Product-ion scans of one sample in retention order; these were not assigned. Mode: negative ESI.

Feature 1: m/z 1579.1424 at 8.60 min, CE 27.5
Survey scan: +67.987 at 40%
m_z: [687.5458,688.5476,168.0444,1138.8560,687.0313,604.1353,668.2313,126.9888,162.3483]
abundance: [100,56,15,9,9,8,8,6,5]

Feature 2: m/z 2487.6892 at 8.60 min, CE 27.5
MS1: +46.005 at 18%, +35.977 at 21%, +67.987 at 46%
m_z: [327.2326,722.6174,255.2329,873.4844,723.6152,281.2502,769.0989,713.6798,451.9155,322.6201,241.8937,283.2448]
abundance: [100,53,42,37,36,34,32,32,28,27,25,25]

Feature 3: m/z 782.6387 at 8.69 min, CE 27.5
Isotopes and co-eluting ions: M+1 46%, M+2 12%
m_z: [722.6174,168.0440,78.9594,91.9769]
abundance: [100,52,13,2]

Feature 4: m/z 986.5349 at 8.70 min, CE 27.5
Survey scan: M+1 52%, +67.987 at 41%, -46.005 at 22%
m_z: [112.9871,91.9757,331.8793,224.7984,804.8920,637.2838,174.0100]
abundance: [100,24,5,5,5,4,4]

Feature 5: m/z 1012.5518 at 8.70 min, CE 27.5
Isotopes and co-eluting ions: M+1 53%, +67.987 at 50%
m_z: [112.9871,91.9775,467.9486,106.9258]
abundance: [100,29,10,10]

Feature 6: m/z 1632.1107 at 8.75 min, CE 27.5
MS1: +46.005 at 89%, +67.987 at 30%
m_z: [303.2334,255.2328,327.2336,766.5413,790.5409,283.2447,480.3087,112.9867,248.7203,437.7679,194.4251,265.5423,273.0360,168.0442,154.4866,113.8000,135.3489]
abundance: [100,90,47,38,31,29,18,12,12,12,10,10,10,9,8,8,8]

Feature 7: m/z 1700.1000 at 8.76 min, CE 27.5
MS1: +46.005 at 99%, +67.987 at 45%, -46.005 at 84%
m_z: [1088.8888,659.3077,772.5690,658.7310,558.5697,940.6168,457.7321,413.0887,219.2165,180.5704,174.9703,133.3624,127.6027,122.9657]
abundance: [100,86,78,76,75,70,57,54,52,49,45,36,34,30]

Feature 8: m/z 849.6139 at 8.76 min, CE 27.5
m_z: [91.9741,168.0441,789.5961,78.9592,313.0178,770.0843,496.9680,661.0001,340.9242,106.0059]
abundance: [100,92,90,29,26,25,24,24,23,22]

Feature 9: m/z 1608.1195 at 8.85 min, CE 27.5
m_z: [303.2331,255.2332,766.5403,480.3095,259.2430,224.0705,168.0436,462.3010]
abundance: [100,41,39,10,6,2,2,2]

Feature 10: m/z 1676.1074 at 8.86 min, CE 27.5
m_z: [303.2326,766.5400,255.2337,967.9062,1289.1345,579.2324,405.6262,462.4771,246.5566,228.9367,182.1032,139.0193,134.5492,119.8613,124.4112]
abundance: [100,35,29,24,20,17,17,16,14,14,14,11,10,9,9]

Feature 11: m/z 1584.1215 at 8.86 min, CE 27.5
m_z: [303.2319,281.2486,255.2334,304.2366,253.2165,492.9600,665.9626,145.7723,213.4485,158.9821,125.4497,124.2984,112.8083]
abundance: [100,78,62,33,31,26,24,17,17,15,14,13,11]

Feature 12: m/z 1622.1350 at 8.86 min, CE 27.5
m_z: [303.2332,255.2333,766.5333,1377.1689,267.3327,778.9514,304.2364,473.2637,351.9798,171.9572,124.9185,165.7259,153.1839,152.3115,115.1615]
abundance: [100,58,23,23,23,23,20,19,17,13,13,12,11,10,10]

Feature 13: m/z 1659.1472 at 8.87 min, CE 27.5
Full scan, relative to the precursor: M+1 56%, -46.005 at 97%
m_z: [1203.0721,501.2972,205.9679,146.0630,144.6607,141.7283,145.3767]
abundance: [100,83,60,52,52,49,46]

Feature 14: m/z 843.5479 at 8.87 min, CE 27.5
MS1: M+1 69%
m_z: [61.9882,91.9766,303.2341,91.9705,103.9895,70.8868]
abundance: [100,52,31,18,11,10]

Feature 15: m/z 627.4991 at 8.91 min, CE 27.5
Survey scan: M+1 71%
m_z: [91.9779,91.9714,627.4948,249.9326,138.8987]
abundance: [100,51,36,15,11]

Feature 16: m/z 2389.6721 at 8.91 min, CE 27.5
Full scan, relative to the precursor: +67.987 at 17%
m_z: [303.2332,766.5400,255.2329,480.3123,304.2374,767.5399,259.2437,2048.8591,1955.3297,1959.5258,462.3007,255.2578,1021.2925,256.2360,168.0441,278.8174,1005.9073,1213.2415]
abundance: [100,51,38,10,10,9,6,3,3,3,2,2,2,2,2,2,2,2]

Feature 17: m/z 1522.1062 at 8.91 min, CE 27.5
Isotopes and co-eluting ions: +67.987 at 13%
m_z: [288.2928,740.5477,241.2176,287.2870,152.9970,469.2572,377.2097,171.0068,622.3654,123.1722,1165.8939,154.8769,229.5127,385.6397,171.1544]
abundance: [100,45,38,6,6,5,4,3,3,3,3,3,3,3,2]

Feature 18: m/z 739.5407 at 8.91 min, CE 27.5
m_z: [287.2864,241.2180,91.9775,739.5396,152.9969,91.9710,469.2594,377.2092,509.4334,287.2539]
abundance: [100,38,16,12,8,4,3,3,2,2]

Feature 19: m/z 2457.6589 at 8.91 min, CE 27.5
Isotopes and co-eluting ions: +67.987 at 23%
m_z: [303.2326,1138.6464,1922.6886,845.1505,1022.7834,503.5667,274.9259,338.8388,498.2329,293.8943,203.9762,185.4520,191.9591]
abundance: [100,46,44,37,37,37,31,31,30,27,24,22,22]

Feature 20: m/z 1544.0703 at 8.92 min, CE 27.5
m_z: [255.2337,327.2335,661.0379,328.2397,406.9486,291.7882,414.0959,384.2839,251.8383,299.2318,128.3743]
abundance: [100,87,50,49,42,41,41,39,39,39,38]

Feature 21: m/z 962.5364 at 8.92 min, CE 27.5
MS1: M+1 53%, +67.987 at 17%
m_z: [112.9874,91.9777,91.9716,555.2844,439.4699,516.2803,145.0690,352.0632,203.8698]
abundance: [100,34,23,13,12,11,11,11,9]

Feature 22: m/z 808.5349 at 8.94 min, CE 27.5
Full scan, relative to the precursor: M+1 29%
m_z: [288.2926,91.9756,241.2187,740.5455,200.0636,551.6174,252.1064,420.2452,93.9656,82.0041,62.9344,65.9134]
abundance: [100,40,34,25,11,11,11,10,9,9,8,8]

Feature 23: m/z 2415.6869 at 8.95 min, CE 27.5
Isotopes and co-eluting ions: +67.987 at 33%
m_z: [303.2330,766.5400,255.2336,792.5456,281.2487,480.3118,767.5385,304.2360,506.3286,259.2433,2073.7681,1377.1969,1365.9932,1056.1086,549.6097,363.9540,281.2747,213.5294]
abundance: [100,36,35,20,16,8,8,7,5,4,4,4,4,4,3,3,3,2]

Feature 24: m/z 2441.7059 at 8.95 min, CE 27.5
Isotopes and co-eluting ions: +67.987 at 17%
m_z: [303.2330,792.5491,281.2489,255.2328,766.5424,863.6978,557.9650,304.2384,345.1737,243.9180,168.0443,300.5962,176.6186,229.2003,175.3591]
abundance: [100,38,34,21,20,10,8,8,7,7,6,6,6,6,5]

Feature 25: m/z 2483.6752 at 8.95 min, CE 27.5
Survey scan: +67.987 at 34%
m_z: [303.2345,2079.1616,1691.1742,1068.8622,913.1561,1033.2601,311.4003,603.5612,462.2965,423.0036,247.2005,170.6528,172.5372]
abundance: [100,65,56,55,50,50,47,43,43,39,34,34,32]

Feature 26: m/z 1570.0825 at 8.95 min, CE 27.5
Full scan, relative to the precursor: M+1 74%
m_z: [327.2334,281.2493,283.2421,1392.2476,899.7543,810.2398,498.8711,318.7486,258.1223,288.2980,350.5594,283.3810,244.1795,256.2555,212.9351,227.0146,136.6010,137.9344]
abundance: [100,53,50,47,46,43,39,36,32,32,32,28,27,27,27,26,25,24]

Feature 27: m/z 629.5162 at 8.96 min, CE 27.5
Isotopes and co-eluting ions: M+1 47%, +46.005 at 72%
m_z: [629.5156,91.9739,121.8672,84.9040,68.0084,85.0348,102.1324]
abundance: [100,19,4,4,4,4,4]

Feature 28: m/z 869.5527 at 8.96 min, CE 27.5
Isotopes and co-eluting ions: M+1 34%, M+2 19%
m_z: [91.9759,61.9882,303.2321,869.5559,87.0094,200.8443,215.8593,91.9709,70.0549]
abundance: [100,59,56,44,22,21,19,19,18]

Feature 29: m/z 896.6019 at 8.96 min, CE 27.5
m_z: [112.9869,89.0250,91.9726,91.9788,303.2310,415.4320,189.2440,62.9976]
abundance: [100,84,29,21,15,12,11,9]

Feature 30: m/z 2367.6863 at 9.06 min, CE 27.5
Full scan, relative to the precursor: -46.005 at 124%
m_z: [279.2332,303.2333,742.5394,255.2336,792.5581,281.2489,480.3076,2064.9563,743.5478,280.2376,304.2364,576.0876,1410.8572,2337.6897,1559.9017,2014.2712,250.7431]
abundance: [100,47,43,34,24,15,9,7,6,6,6,6,6,6,5,5,4]

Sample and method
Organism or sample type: Mus musculus
Instrument: Thermo Q Exactive Orbitrap
Run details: medium: control diet; treatment: dimethyl fumarate; material: blood plasma; diet: ctrl; chromatography: Reversed phase; Thermo Acclaim C30 (150 x 2.1mm,3um); sample source: Plasma
Study: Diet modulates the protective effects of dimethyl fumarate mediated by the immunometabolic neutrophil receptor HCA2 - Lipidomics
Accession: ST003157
